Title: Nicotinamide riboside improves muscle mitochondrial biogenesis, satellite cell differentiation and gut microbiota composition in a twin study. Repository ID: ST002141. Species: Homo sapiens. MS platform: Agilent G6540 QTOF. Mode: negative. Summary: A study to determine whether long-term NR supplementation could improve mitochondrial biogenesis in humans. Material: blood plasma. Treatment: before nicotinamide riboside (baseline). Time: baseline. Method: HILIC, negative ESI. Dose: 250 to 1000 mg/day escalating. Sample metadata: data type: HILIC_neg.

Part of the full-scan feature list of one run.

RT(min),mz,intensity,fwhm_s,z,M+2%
4.19,384.989,1.2e3,9,-,-
4.19,602.998,1.2e3,25,-,-
4.19,423.002,1.2e3,22,-,-
4.19,567.000,1.1e3,18,-,-
4.19,709.004,1.0e3,10,-,-
4.19,622.998,1.0e3,20,-,-
4.19,570.997,9.8e2,27,-,-
4.19,705.001,9.5e2,24,-,-
4.19,405.003,9.3e2,6,-,-
4.19,634.993,8.7e2,7,-,-
4.19,609.002,8.7e2,8,-,-
4.19,907.001,8.5e2,14,-,-
4.19,292.987,8.3e2,7,-,-
4.20,625.001,1.2e3,37,-,-
4.20,400.996,1.2e3,18,-,-
4.20,544.994,1.1e3,28,-,-
4.20,647.001,1.1e3,35,-,-
4.20,284.996,1.1e3,24,-,-
4.20,547.004,1.0e3,18,-,-
4.20,843.005,9.5e2,4,-,-
4.20,228.991,9.2e2,64,-,-
4.20,424.995,8.8e2,4,-,-
4.20,680.995,8.6e2,15,-,-
4.21,531.000,1.3e3,42,-,-
4.21,436.994,1.2e3,15,-,-
4.21,382.997,1.2e3,53,-,-
4.21,499.002,1.1e3,15,-,-
4.21,328.998,1.1e3,4,-,-
4.21,487.003,1.1e3,5,-,-
4.21,597.000,1.1e3,26,-,-
4.21,322.995,1.1e3,13,-,-
4.21,668.999,1.1e3,13,-,-
4.21,801.002,9.9e2,24,-,-
4.21,650.999,9.6e2,8,-,-
4.21,578.999,9.5e2,23,-,-
4.21,366.994,9.4e2,12,-,-
4.21,558.992,9.2e2,5,-,-
4.21,767.001,9.1e2,7,1,-
4.21,795.000,9.0e2,28,-,-
4.21,783.008,8.6e2,29,-,-
4.21,745.007,8.6e2,9,-,-
4.22,342.990,1.3e3,7,-,-
4.22,454.996,1.1e3,7,-,-
4.22,562.998,1.1e3,37,-,-
4.22,722.992,1.0e3,9,-,-
4.22,448.999,1.0e3,10,-,-
4.22,729.006,8.8e2,25,-,-
4.22,582.994,8.6e2,19,-,-
4.23,458.993,1.2e3,22,-,-
4.23,334.993,1.2e3,23,-,-
4.23,580.999,1.1e3,56,-,-
4.23,588.994,1.1e3,5,-,-
4.23,352.996,9.9e2,32,-,-
4.23,468.999,9.9e2,4,-,-
4.23,663.002,9.8e2,36,-,-
4.23,180.989,9.5e2,19,-,-
4.23,626.994,9.1e2,6,-,-
4.23,807.004,8.9e2,63,-,-
4.24,332.993,1.2e3,6,-,-
4.24,568.998,1.2e3,21,-,-
4.24,598.997,1.2e3,28,-,-
4.24,615.002,1.1e3,61,-,-
4.24,340.997,1.0e3,9,-,-
4.24,460.998,9.5e2,39,-,-
4.24,518.990,8.9e2,6,-,-
4.24,254.991,8.9e2,4,-,-
4.24,781.003,8.7e2,56,-,-
4.25,587.003,1.0e3,37,-,-
4.25,292.991,1.0e3,4,-,-
4.25,262.993,9.9e2,21,-,-
4.25,652.997,9.6e2,26,-,-
4.25,274.995,9.6e2,38,-,-
4.25,799.004,9.2e2,20,-,-
4.25,474.990,8.8e2,7,-,-
4.25,288.994,8.3e2,26,-,-
4.25,789.004,8.3e2,17,-,-
4.26,430.996,9.8e2,19,-,-
4.26,316.991,9.7e2,7,-,-
4.26,657.004,9.5e2,12,-,-
4.26,658.995,9.0e2,18,-,-
4.26,414.993,8.4e2,8,-,-
4.26,552.996,8.4e2,6,-,-
4.27,679.001,1.0e3,53,-,-
4.27,612.994,9.3e2,13,-,-
4.27,352.988,8.8e2,10,-,-
4.27,312.992,8.6e2,9,-,-
4.28,344.983,1.2e3,5,-,-
4.28,891.007,8.6e2,46,-,-
4.29,226.994,1.3e3,17,-,-
4.29,963.015,9.4e2,15,-,-
4.29,304.998,8.7e2,9,-,-
4.31,546.997,1.1e3,33,-,-
4.31,765.003,8.7e2,16,-,-
4.31,642.993,8.4e2,4,-,-
4.32,706.998,1.0e3,13,-,-
4.32,388.992,9.7e2,23,-,-
4.32,428.991,9.5e2,8,-,-
4.32,530.987,9.3e2,6,-,-
4.32,240.990,8.9e2,15,-,-
4.32,608.994,8.5e2,9,-,-
4.33,468.994,1.1e3,19,-,-
4.33,481.000,1.0e3,18,-,-
4.33,618.994,8.4e2,8,-,-
4.33,662.996,8.2e2,9,-,-
4.34,368.992,1.2e3,29,-,-
4.34,268.986,1.1e3,7,-,-
4.34,374.987,1.0e3,6,-,-
4.34,565.001,9.7e2,5,-,-
4.34,466.991,9.3e2,6,-,-
4.34,732.997,8.2e2,4,-,-
4.35,607.001,1.0e3,16,-,-
4.35,819.000,8.6e2,15,-,-
4.35,286.993,8.4e2,15,-,-
4.36,318.985,1.2e3,7,-,-
4.36,540.994,1.1e3,20,-,-
4.36,484.998,1.1e3,19,-,-
4.36,330.992,1.0e3,5,-,-
4.36,259.000,9.7e2,15,-,-
4.36,760.998,9.4e2,7,-,-
4.36,362.990,9.2e2,14,-,-
4.36,432.995,9.2e2,4,-,-
4.36,811.005,8.9e2,39,-,-
4.36,464.999,8.5e2,18,-,-
4.36,667.003,8.4e2,4,-,-
4.37,643.000,1.1e3,9,-,-
4.37,632.994,1.1e3,18,-,-
4.37,526.995,9.4e2,6,-,-
4.37,252.991,9.3e2,10,-,-
4.37,558.997,8.6e2,12,-,-
4.38,482.993,1.2e3,15,-,-
4.38,436.995,9.4e2,9,-,-
4.38,627.000,9.0e2,16,-,-
4.38,556.995,8.9e2,20,-,-
4.38,592.997,8.8e2,4,-,-
4.39,384.995,1.3e3,41,-,-
4.39,612.992,1.2e3,5,-,-
4.39,390.996,1.0e3,11,-,-
4.39,564.994,9.8e2,16,-,-
4.39,715.005,9.4e2,17,-,-
4.39,414.995,9.1e2,10,-,-
4.39,637.002,8.7e2,17,-,-
4.40,470.993,1.3e3,12,-,-
4.40,538.994,1.2e3,2,-,-
4.40,677.003,1.1e3,34,-,-
4.40,530.997,1.1e3,12,-,-
4.40,466.997,1.1e3,14,-,-
4.40,695.000,1.1e3,17,-,-
4.40,382.997,1.0e3,12,-,-
4.40,518.996,9.2e2,13,-,-
4.40,716.993,8.9e2,8,-,-
4.40,740.997,8.6e2,17,-,-
4.41,341.001,1.2e3,7,-,-
4.41,486.996,1.1e3,15,-,-
4.41,624.996,9.9e2,18,-,-
4.41,367.001,8.7e2,4,-,-
4.41,669.006,8.6e2,8,-,-
4.41,673.001,8.4e2,18,-,-
4.41,280.986,8.4e2,6,-,-
4.41,619.006,8.3e2,15,-,-
4.42,386.995,1.0e3,5,-,-
4.42,338.996,1.0e3,9,-,-
4.42,402.994,9.8e2,21,-,-
4.42,324.995,9.7e2,6,-,-
4.42,410.993,9.4e2,11,-,-
4.42,573.001,9.2e2,12,-,-
4.42,726.993,8.6e2,6,-,-
4.42,609.005,8.5e2,7,-,-
4.42,645.003,8.2e2,11,-,-
4.43,456.994,1.1e3,35,-,-
4.43,408.994,1.1e3,13,-,-
4.43,605.001,1.0e3,18,-,-
4.43,438.997,1.0e3,16,-,-
4.43,655.000,1.0e3,73,-,-
4.43,474.996,9.7e2,11,-,-
4.43,697.005,9.4e2,8,-,-
4.43,428.996,9.3e2,12,-,-
4.43,759.004,9.1e2,32,-,-
4.43,744.999,8.9e2,6,-,-
4.43,652.991,8.7e2,13,-,-
4.43,524.997,8.5e2,11,-,-
4.43,644.993,8.5e2,7,-,-
4.43,631.006,8.4e2,4,-,-
4.43,671.001,8.4e2,32,-,-
4.44,550.999,1.2e3,10,-,-
4.44,588.997,1.1e3,13,-,-
4.44,650.999,1.0e3,12,-,-
4.44,737.000,1.0e3,6,-,-
4.44,594.996,9.9e2,24,-,-
4.44,488.991,9.5e2,9,-,-
4.44,727.006,8.9e2,6,-,-
4.45,532.999,9.8e2,15,-,-
4.45,566.994,9.5e2,9,-,-
4.46,432.998,1.2e3,6,-,-
4.46,450.995,1.1e3,28,-,-
4.46,574.998,1.1e3,29,-,-
4.46,514.999,9.7e2,9,-,-
4.46,436.993,9.5e2,9,-,-
4.46,682.995,9.0e2,15,-,-
4.46,371.000,8.9e2,7,-,-
4.46,592.994,8.5e2,7,-,-
4.47,473.000,1.1e3,16,-,-
4.47,370.995,9.9e2,12,-,-
4.47,504.998,9.5e2,20,-,-
4.47,312.992,8.4e2,13,-,-
4.48,522.996,1.2e3,40,-,-
4.48,302.993,9.9e2,11,-,-
4.48,656.999,9.6e2,8,-,-
4.48,520.997,9.5e2,10,-,-
4.48,283.002,8.8e2,6,-,-
4.48,454.999,8.6e2,6,-,-
4.48,392.995,8.5e2,6,-,-
4.48,649.002,8.5e2,6,-,-
4.49,496.999,1.1e3,7,-,-
4.49,693.002,1.1e3,55,-,-
4.49,268.988,1.1e3,10,-,-
4.49,508.992,9.4e2,10,-,-
4.49,386.988,8.5e2,6,-,-
4.50,640.997,1.0e3,30,-,-
4.50,634.997,1.0e3,6,-,-
4.50,400.994,9.9e2,6,-,-
4.50,488.998,9.0e2,7,-,-
4.50,444.988,8.6e2,5,-,-
4.50,288.992,8.5e2,6,-,-
4.50,576.993,8.4e2,7,-,-
4.50,380.993,8.3e2,6,-,-
4.51,584.997,1.0e3,15,-,-
4.51,661.008,9.6e2,10,-,-
4.51,548.997,9.5e2,13,-,-
4.51,623.002,9.2e2,10,-,-
4.51,586.996,9.1e2,6,-,-
4.51,595.001,9.0e2,6,-,-
4.51,452.991,8.8e2,6,-,-
4.51,340.998,8.6e2,5,-,-
4.51,510.997,8.3e2,7,-,-
4.52,285.000,1.3e3,9,-,-
4.52,404.993,1.0e3,10,-,-
4.52,612.992,8.5e2,4,-,-
4.53,386.996,1.1e3,6,-,-
4.53,434.992,1.0e3,6,-,-
4.53,599.004,9.6e2,10,-,-
4.53,292.988,9.1e2,6,-,-
4.53,668.996,8.9e2,4,-,-
4.53,448.987,8.9e2,4,-,-
4.53,583.005,8.8e2,4,-,-
4.54,372.998,1.1e3,9,-,-
4.66,1404.744,1.0e3,7,1,-
4.66,962.828,9.2e2,9,-,-
4.67,1030.815,1.0e3,7,-,-
4.68,1098.803,9.5e2,9,2,-
4.68,1166.791,8.7e2,9,-,-
4.69,1336.757,1.2e3,10,-,-
4.69,758.868,8.5e2,11,2,-
4.72,967.009,1.2e3,6,-,-
4.72,826.851,1.1e3,9,-,-
4.72,300.994,8.5e2,13,-,-
4.72,360.991,8.3e2,6,-,-
4.73,394.992,1.0e3,9,-,-
4.74,488.995,8.5e2,7,-,-
4.75,502.992,8.6e2,7,-,-
4.77,338.997,8.5e2,8,-,-
4.78,460.995,9.2e2,15,-,-
4.78,444.991,8.7e2,12,-,-
4.78,497.004,8.7e2,4,-,-
4.78,564.996,8.5e2,9,-,-
4.78,388.990,8.3e2,7,-,-
4.79,518.998,1.1e3,15,-,-
4.79,350.993,8.5e2,10,-,-
4.79,356.992,8.4e2,8,-,-
4.80,636.998,9.1e2,6,-,-
4.80,560.996,8.8e2,6,-,-
4.81,578.867,9.3e2,10,-,-
4.82,306.998,9.1e2,17,-,-
4.82,510.883,9.1e2,9,-,-
4.82,416.998,8.7e2,13,-,-
4.82,274.994,8.4e2,4,-,-
4.82,348.993,8.2e2,11,-,-
4.83,476.989,8.9e2,9,-,-
4.83,292.986,8.6e2,12,-,-
4.84,334.994,9.8e2,11,-,-
4.84,134.865,8.5e2,6,-,-
4.84,699.002,8.3e2,20,-,-
4.85,276.994,1.2e3,15,-,-
4.85,244.988,1.2e3,17,-,-
4.85,373.003,9.1e2,5,-,-
4.85,538.996,8.8e2,13,-,-
4.86,406.997,1.1e3,10,-,-
4.86,340.998,9.4e2,29,-,-
4.87,318.992,8.8e2,15,-,-
4.87,665.002,8.4e2,15,-,-
4.88,250.995,1.1e3,2,-,-
4.88,579.000,9.6e2,14,-,-
4.89,300.994,1.3e3,39,-,-
4.89,440.994,9.9e2,13,-,-
4.90,504.998,8.3e2,9,-,-
4.91,344.989,1.0e3,5,-,-
4.91,384.996,9.4e2,10,-,-
4.91,628.994,8.7e2,5,-,-
4.91,622.998,8.3e2,17,-,-
4.92,322.993,9.2e2,4,-,-
4.92,481.000,8.8e2,6,-,-
4.93,256.990,1.0e3,10,-,-
4.93,637.005,9.5e2,15,-,-
4.94,473.000,1.0e3,23,-,-
4.94,438.994,9.0e2,13,-,-
4.94,668.998,8.9e2,9,-,-
4.94,514.994,8.8e2,13,-,-
4.94,512.996,8.3e2,7,-,-
4.95,448.995,8.4e2,12,-,-
4.95,466.996,8.3e2,18,-,-
4.96,374.994,9.9e2,4,-,-
4.96,549.000,8.7e2,19,-,-
4.98,268.986,1.3e3,17,-,-
4.98,582.996,8.8e2,30,-,-
4.98,406.992,8.3e2,7,-,-
4.98,535.005,8.3e2,3,-,-
4.99,274.996,9.6e2,9,-,-
4.99,731.001,8.8e2,7,-,-
4.99,593.002,8.7e2,15,-,-
4.99,428.997,8.7e2,20,-,-
4.99,447.005,8.3e2,13,-,-
4.99,561.002,8.3e2,7,-,-
4.99,488.998,8.2e2,15,-,-
5.00,498.996,1.1e3,7,-,-
5.00,453.001,1.0e3,4,-,-
5.00,568.995,9.4e2,9,-,-
5.00,418.995,9.2e2,9,-,-
5.00,550.998,8.8e2,12,-,-
5.01,458.991,1.2e3,38,-,-
5.01,259.002,1.2e3,5,-,-
5.01,508.990,1.1e3,9,-,-
5.01,456.995,1.1e3,25,-,-
5.01,306.996,1.1e3,9,-,-
5.01,386.991,1.1e3,10,-,-
5.01,426.983,1.0e3,4,-,-
5.01,338.994,9.8e2,17,-,-
5.01,336.993,9.6e2,20,-,-
5.01,677.007,9.4e2,6,-,-
5.01,366.994,8.7e2,15,-,-
5.01,436.993,8.6e2,23,-,-
5.01,703.004,8.4e2,19,-,-
5.01,520.993,8.3e2,7,-,-
5.02,394.987,1.3e3,15,-,-
5.02,374.991,1.3e3,28,-,-
5.02,356.996,1.2e3,13,-,-
5.02,486.996,1.0e3,12,-,-
5.02,547.000,1.0e3,9,-,-
5.02,580.997,9.9e2,15,-,-
5.02,661.005,9.5e2,9,-,-
5.02,747.007,9.2e2,9,-,-
5.02,480.999,9.2e2,10,-,-
5.02,544.988,9.2e2,15,-,-
5.02,540.995,9.2e2,18,-,-
5.02,601.001,8.6e2,12,-,-
5.02,591.002,8.5e2,6,-,-
5.02,388.994,8.5e2,18,-,-
5.02,414.998,8.4e2,5,-,-
5.02,719.000,8.3e2,17,-,-
5.03,450.996,9.9e2,13,-,-
5.03,373.002,9.6e2,7,-,-
5.03,633.004,9.4e2,6,-,-
5.03,575.000,8.9e2,11,-,-
5.03,544.997,8.8e2,7,-,-
5.03,536.999,8.5e2,10,-,-
5.03,554.996,8.5e2,17,-,-
5.03,604.998,8.4e2,13,-,-
5.04,344.984,1.1e3,13,-,-
5.04,332.998,9.4e2,23,-,-
5.04,396.996,9.4e2,14,-,-
5.04,693.007,8.6e2,41,-,-
5.04,526.996,8.5e2,13,-,-
5.04,528.999,8.4e2,9,-,-
5.05,412.990,9.5e2,12,-,-
5.05,532.999,9.1e2,18,-,-
5.05,729.004,8.9e2,13,-,-
5.05,616.997,8.5e2,31,-,-
5.06,406.997,9.6e2,8,-,-
5.06,134.865,8.4e2,17,-,-
5.07,552.996,1.1e3,17,-,-
5.07,250.997,9.3e2,8,-,-
5.07,644.997,8.9e2,3,-,-
5.07,630.991,8.8e2,9,-,-
5.08,476.991,1.1e3,9,-,-
5.08,581.002,9.0e2,12,-,-
5.08,598.993,8.8e2,5,-,-
5.08,278.989,8.5e2,6,-,-
5.10,424.991,1.2e3,9,-,-
5.10,570.994,1.0e3,18,-,-
5.10,532.992,9.6e2,7,-,-
5.10,482.992,9.1e2,9,-,-
5.11,531.005,8.5e2,7,-,-
5.12,418.990,1.1e3,6,-,-
5.12,569.000,8.5e2,57,-,-
5.12,300.990,8.3e2,5,-,-
5.13,368.991,9.7e2,7,-,-
5.14,295.063,1.3e3,4,-,-
5.14,102.957,9.6e2,14,-,-
5.14,354.992,9.2e2,23,-,-
5.14,520.997,8.6e2,25,-,-
5.16,389.000,9.9e2,6,-,-
5.16,236.979,8.6e2,17,-,-
